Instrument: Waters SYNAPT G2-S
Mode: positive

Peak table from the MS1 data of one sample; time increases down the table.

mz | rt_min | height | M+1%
315.1761 | 24.01 | 4.1e2 | -
689.1912 | 24.10 | 8.8e2 | -
839.6274 | 24.10 | 7.6e2 | -
679.4453 | 24.10 | 6.9e2 | -
753.4718 | 24.10 | 6.3e2 | -
278.1078 | 24.10 | 5.6e2 | -
353.2200 | 24.10 | 5.4e2 | -
761.5851 | 24.16 | 6.3e2 | -
299.1611 | 24.16 | 4.8e2 | -
815.6521 | 24.24 | 1.9e3 | -
723.5167 | 24.24 | 1.1e3 | -
734.5382 | 24.24 | 4.7e2 | -
785.5741 | 24.24 | 4.3e2 | -
732.5392 | 24.30 | 7.5e2 | -
417.0341 | 24.30 | 6.5e2 | -
345.1679 | 24.30 | 5.5e2 | -
815.6339 | 24.38 | 1.4e3 | -
813.6017 | 24.38 | 9.2e2 | -
162.8995 | 24.38 | 4.9e2 | -
831.6255 | 24.38 | 4.8e2 | -
379.1362 | 24.38 | 4.8e2 | -
372.6578 | 24.38 | 4.7e2 | -
701.4164 | 24.44 | 1.4e3 | -
707.1392 | 24.44 | 1.0e3 | -
820.7337 | 24.44 | 4.4e2 | -
407.3371 | 24.44 | 4.3e2 | -
619.4094 | 24.44 | 4.2e2 | -
708.1282 | 24.50 | 1.0e3 | -
693.4587 | 24.50 | 8.3e2 | -
847.7106 | 24.50 | 6.4e2 | -
703.4173 | 24.50 | 6.3e2 | -
679.4329 | 24.50 | 6.3e2 | -
692.4863 | 24.50 | 5.2e2 | -
227.2007 | 24.64 | 5.2e2 | -
